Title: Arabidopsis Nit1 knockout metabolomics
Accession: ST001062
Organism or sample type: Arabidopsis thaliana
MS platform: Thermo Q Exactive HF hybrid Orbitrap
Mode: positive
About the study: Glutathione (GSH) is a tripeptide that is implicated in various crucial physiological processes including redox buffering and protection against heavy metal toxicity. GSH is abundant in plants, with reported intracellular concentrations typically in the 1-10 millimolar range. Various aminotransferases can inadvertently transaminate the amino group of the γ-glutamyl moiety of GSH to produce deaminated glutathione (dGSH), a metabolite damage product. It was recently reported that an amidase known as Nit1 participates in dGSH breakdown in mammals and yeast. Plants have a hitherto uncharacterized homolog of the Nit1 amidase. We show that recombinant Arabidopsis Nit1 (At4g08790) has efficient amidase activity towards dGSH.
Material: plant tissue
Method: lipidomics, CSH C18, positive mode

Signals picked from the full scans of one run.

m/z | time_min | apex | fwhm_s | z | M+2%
368.4255 | 3.53 | 1.1e6 | 2 | 1 | -
325.2208 | 3.53 | 9.3e5 | 6 | - | -
728.4878 | 3.53 | 6.0e5 | 3 | - | -
301.1412 | 3.54 | 2.5e6 | 3 | 1 | -
413.2666 | 3.54 | 2.0e6 | 3 | 1 | -
780.4820 | 3.54 | 7.5e5 | 2 | 1 | -
789.5130 | 3.54 | 6.1e5 | 2 | - | -
847.4744 | 3.55 | 2.1e6 | 2 | 1 | 42
242.1209 | 3.55 | 5.8e5 | 34 | - | -
884.6021 | 3.55 | 4.8e6 | 3 | 1 | 13
770.5334 | 3.55 | 1.6e6 | 2 | 1 | -
187.6235 | 3.55 | 1.4e6 | 2 | - | -
479.3738 | 3.55 | 1.2e6 | 2 | 1 | -
842.5170 | 3.55 | 1.1e6 | 3 | 1 | 56
409.3792 | 3.55 | 9.9e5 | 2 | - | -
187.6289 | 3.55 | 9.6e5 | 2 | - | -
187.8743 | 3.55 | 6.8e5 | 2 | - | -
800.5807 | 3.55 | 5.8e5 | 4 | 1 | -
420.7735 | 3.56 | 6.8e5 | 3 | 2 | -
141.0006 | 3.57 | 3.9e6 | 33 | 1 | -
231.6419 | 3.57 | 1.9e6 | 2 | 2 | -
231.6493 | 3.57 | 1.3e6 | 2 | - | -
307.2271 | 3.57 | 1.2e6 | 2 | - | -
214.1016 | 3.57 | 1.1e6 | 5 | - | -
231.8926 | 3.57 | 1.0e6 | 2 | - | -
217.0888 | 3.57 | 9.2e5 | 24 | - | -
685.4437 | 3.57 | 8.2e5 | 3 | 1 | -
231.9001 | 3.57 | 6.7e5 | 2 | - | -
441.7967 | 3.57 | 5.5e5 | 3 | 2 | -
954.6161 | 3.58 | 2.4e6 | 2 | 1 | 16
828.5392 | 3.58 | 2.2e6 | 3 | 1 | 15
816.5395 | 3.58 | 1.4e6 | 3 | 1 | 19
335.2584 | 3.58 | 1.3e6 | 2 | 1 | -
947.5138 | 3.58 | 1.1e6 | 3 | 1 | 21
782.5346 | 3.58 | 1.1e6 | 3 | 1 | -
567.4411 | 3.58 | 9.4e5 | 3 | - | -
232.8805 | 3.58 | 5.8e5 | 3 | - | -
408.7733 | 3.58 | 1.5e6 | 3 | 2 | -
494.3845 | 3.58 | 1.0e6 | 4 | 1 | -
800.5449 | 3.58 | 7.8e5 | 3 | 1 | -
788.5462 | 3.58 | 5.0e5 | 3 | 1 | -
427.3575 | 3.59 | 4.5e6 | 3 | 1 | -
364.3578 | 3.59 | 1.6e6 | 2 | 1 | -
160.0758 | 3.59 | 1.1e6 | 3 | - | -
830.5913 | 3.60 | 2.8e6 | 3 | 1 | 16
812.5053 | 3.60 | 1.6e6 | 2 | 1 | -
473.3186 | 3.61 | 1.7e6 | 2 | 1 | -
324.3262 | 3.61 | 5.4e5 | 2 | - | -
214.1010 | 3.61 | 1.1e6 | 16 | - | -
774.5655 | 3.62 | 5.4e6 | 2 | 1 | 11
597.4134 | 3.62 | 3.8e6 | 3 | 1 | 9
845.5035 | 3.62 | 3.5e6 | 2 | 1 | 14
784.5134 | 3.62 | 2.7e6 | 2 | 1 | 10
301.1413 | 3.62 | 2.6e6 | 5 | 1 | -
395.3677 | 3.62 | 2.3e6 | 2 | 1 | -
592.4580 | 3.62 | 2.0e6 | 2 | 1 | -
413.2667 | 3.62 | 1.9e6 | 5 | 1 | -
595.4731 | 3.62 | 1.4e6 | 2 | 1 | 11
796.5477 | 3.62 | 1.3e6 | 2 | 1 | -
789.4687 | 3.62 | 1.2e6 | 2 | 1 | -
1171.8372 | 3.62 | 1.1e6 | 2 | 1 | 39
366.2643 | 3.62 | 9.8e5 | 24 | - | -
567.4205 | 3.62 | 7.3e5 | 3 | - | -
776.5242 | 3.62 | 6.2e5 | 2 | - | -
324.2173 | 3.63 | 4.0e6 | 16 | 1 | -
842.5552 | 3.63 | 4.0e6 | 3 | 1 | 13
840.5469 | 3.63 | 1.7e6 | 2 | 1 | -
694.5031 | 3.63 | 1.4e6 | 2 | 1 | -
463.3790 | 3.63 | 1.1e6 | 2 | - | -
864.5372 | 3.63 | 8.8e5 | 2 | 1 | -
756.5543 | 3.63 | 5.2e5 | 2 | 1 | -
806.5079 | 3.64 | 3.7e6 | 3 | 1 | 15
708.4611 | 3.64 | 1.9e6 | 3 | 1 | 14
811.4635 | 3.64 | 9.3e5 | 3 | 1 | 19
437.3462 | 3.64 | 8.7e5 | 5 | 1 | -
617.4425 | 3.64 | 8.5e5 | 2 | 1 | -
430.8047 | 3.64 | 7.7e5 | 3 | 2 | -
533.3844 | 3.64 | 7.6e5 | 3 | 1 | -
856.6070 | 3.64 | 6.1e5 | 3 | 1 | -
826.5971 | 3.64 | 1.1e6 | 5 | - | -
657.4347 | 3.64 | 6.2e5 | 2 | 1 | -
762.5165 | 3.65 | 4.2e6 | 3 | 1 | -
732.4822 | 3.65 | 6.6e5 | 3 | 1 | -
680.5111 | 3.65 | 5.8e5 | 3 | 1 | -
163.1330 | 3.66 | 1.6e6 | 28 | 1 | -
791.5632 | 3.66 | 6.5e5 | 6 | 1 | -
583.4370 | 3.66 | 5.8e5 | 2 | - | -
545.4573 | 3.67 | 3.0e6 | 3 | 1 | 7
822.5143 | 3.67 | 1.9e6 | 3 | 1 | -
827.4698 | 3.67 | 1.3e6 | 3 | 1 | -
805.4874 | 3.67 | 9.2e5 | 3 | - | -
804.5407 | 3.67 | 5.7e5 | 2 | 1 | -
688.4927 | 3.67 | 1.1e6 | 3 | 1 | -
300.1449 | 3.67 | 1.0e6 | 35 | - | -
794.5324 | 3.67 | 9.4e5 | 3 | 1 | -
479.3739 | 3.67 | 9.2e5 | 4 | 1 | -
321.3155 | 3.67 | 8.0e5 | 2 | 1 | -
827.6005 | 3.67 | 6.6e5 | 5 | - | -
459.3028 | 3.67 | 5.3e5 | 2 | - | -
816.5755 | 3.67 | 5.2e5 | 6 | 1 | -
383.4000 | 3.68 | 3.5e6 | 3 | 1 | -
832.5265 | 3.68 | 3.0e6 | 2 | 1 | 17
776.5240 | 3.68 | 1.9e6 | 2 | 1 | -
950.6367 | 3.68 | 1.6e6 | 2 | 1 | 15
382.3797 | 3.68 | 1.3e6 | 2 | 1 | -
770.5336 | 3.68 | 1.3e6 | 2 | 1 | -
697.6599 | 3.68 | 1.1e6 | 2 | 1 | -
476.3296 | 3.68 | 8.2e5 | 2 | 1 | -
355.3685 | 3.68 | 7.2e5 | 2 | - | -
837.4813 | 3.68 | 7.2e5 | 3 | 1 | -
817.5427 | 3.68 | 6.2e5 | 3 | 1 | -
410.7784 | 3.68 | 3.2e6 | 3 | 2 | -
425.8018 | 3.68 | 2.9e6 | 4 | 2 | -
571.4367 | 3.68 | 2.6e6 | 2 | 1 | -
571.4731 | 3.68 | 2.1e6 | 3 | 1 | -
957.5561 | 3.68 | 2.0e6 | 3 | 1 | 17
845.5035 | 3.68 | 1.9e6 | 3 | 1 | -
810.5259 | 3.68 | 1.8e6 | 2 | 1 | -
798.5652 | 3.68 | 1.8e6 | 6 | - | -
848.5302 | 3.68 | 1.5e6 | 3 | 1 | 16
800.5438 | 3.68 | 1.4e6 | 2 | 1 | -
840.5451 | 3.68 | 1.4e6 | 3 | 1 | -
796.5475 | 3.68 | 1.3e6 | 3 | 1 | -
952.6009 | 3.68 | 1.2e6 | 2 | 1 | 10
853.4854 | 3.68 | 1.0e6 | 2 | 1 | -
782.5349 | 3.68 | 9.3e5 | 5 | 1 | -
831.5029 | 3.68 | 7.9e5 | 2 | - | -
432.3840 | 3.68 | 6.9e5 | 2 | - | -
771.4457 | 3.68 | 6.5e5 | 2 | 1 | -
874.5580 | 3.68 | 5.6e5 | 3 | 1 | -
786.5749 | 3.69 | 1.7e6 | 2 | 1 | 10
890.5893 | 3.69 | 7.9e5 | 3 | 1 | -
395.3677 | 3.70 | 1.9e6 | 4 | 1 | -
714.5081 | 3.70 | 1.1e6 | 3 | 1 | 13
413.3783 | 3.70 | 5.1e5 | 4 | - | -
783.4796 | 3.71 | 2.7e6 | 2 | 1 | 12
778.5225 | 3.71 | 2.3e6 | 2 | 1 | 11
589.4835 | 3.71 | 2.1e6 | 3 | 1 | 9
435.3474 | 3.71 | 1.5e6 | 2 | - | -
786.5071 | 3.71 | 1.1e6 | 2 | 1 | 24
824.5812 | 3.71 | 7.4e5 | 5 | 1 | -
569.4576 | 3.71 | 6.1e5 | 4 | 1 | -
805.4607 | 3.71 | 6.0e5 | 2 | 1 | -
191.0705 | 3.71 | 5.1e5 | 6 | - | -
879.7217 | 3.71 | 2.2e6 | 1 | - | -
769.4862 | 3.71 | 1.5e6 | 2 | 1 | 16
758.4974 | 3.71 | 1.1e6 | 5 | 1 | -
130.0653 | 3.71 | 6.8e5 | 1 | - | -
813.5129 | 3.71 | 5.8e5 | 3 | 1 | -
702.2148 | 3.72 | 3.7e6 | 2 | 1 | 52
451.3553 | 3.72 | 1.3e6 | 2 | - | -
492.3820 | 3.72 | 8.6e5 | 2 | - | -
510.3561 | 3.72 | 7.2e5 | 2 | - | -
945.5559 | 3.73 | 5.1e6 | 2 | 1 | 21
130.0653 | 3.73 | 2.3e6 | 2 | - | -
401.7836 | 3.73 | 1.2e6 | 4 | 2 | -
409.7811 | 3.73 | 1.1e6 | 4 | 2 | -
474.4311 | 3.73 | 9.1e5 | 2 | 1 | -
533.4330 | 3.73 | 9.0e5 | 2 | - | -
799.5688 | 3.73 | 8.8e5 | 6 | - | -
492.4053 | 3.73 | 8.2e5 | 3 | 1 | -
885.4775 | 3.73 | 7.9e5 | 2 | 1 | -
814.5603 | 3.73 | 7.8e5 | 3 | - | -
209.0811 | 3.73 | 5.3e5 | 3 | - | -
940.6004 | 3.74 | 4.8e6 | 2 | 1 | 17
863.4962 | 3.74 | 4.1e6 | 2 | 1 | 16
776.5230 | 3.74 | 1.5e6 | 5 | - | -
505.4008 | 3.74 | 1.4e6 | 2 | 1 | -
730.5028 | 3.74 | 1.4e6 | 4 | 1 | 12
810.5622 | 3.74 | 8.7e5 | 6 | 1 | -
806.5354 | 3.74 | 8.4e5 | 5 | 1 | -
816.5388 | 3.74 | 8.2e5 | 7 | - | -
187.0618 | 3.74 | 8.0e5 | 34 | - | -
403.3001 | 3.74 | 7.2e5 | 4 | 1 | -
599.4678 | 3.74 | 6.2e5 | 2 | - | -
812.5817 | 3.74 | 6.1e5 | 2 | 1 | -
886.5722 | 3.74 | 5.8e5 | 2 | 1 | -
200.0740 | 3.74 | 6.8e5 | 24 | - | -
857.5186 | 3.76 | 3.5e6 | 3 | - | -
214.0803 | 3.76 | 1.1e6 | 19 | - | -
533.4142 | 3.76 | 6.4e5 | 4 | 1 | -
772.5497 | 3.77 | 3.2e6 | 2 | 1 | -
389.1347 | 3.77 | 2.3e6 | 3 | 1 | -
879.5009 | 3.77 | 2.0e6 | 3 | 1 | 13
726.5079 | 3.77 | 1.8e6 | 4 | 1 | 11
404.3738 | 3.77 | 1.6e6 | 2 | 1 | -
409.3293 | 3.77 | 1.5e6 | 2 | - | -
387.3473 | 3.77 | 1.4e6 | 2 | 1 | -
567.4206 | 3.77 | 1.4e6 | 4 | - | -
613.4268 | 3.77 | 1.2e6 | 4 | 1 | -
768.4741 | 3.77 | 1.2e6 | 2 | - | -
667.4322 | 3.77 | 1.0e6 | 3 | 1 | -
519.4050 | 3.77 | 6.1e5 | 2 | 1 | -
646.4448 | 3.77 | 6.0e5 | 2 | 1 | -
684.4299 | 3.77 | 5.3e5 | 4 | 1 | -
808.5499 | 3.77 | 3.9e6 | 4 | 1 | -
337.2741 | 3.77 | 2.7e6 | 2 | 1 | -
404.7783 | 3.77 | 2.1e6 | 4 | 2 | -
306.2794 | 3.77 | 2.0e6 | 2 | 1 | -
860.6019 | 3.77 | 1.8e6 | 3 | 1 | 18
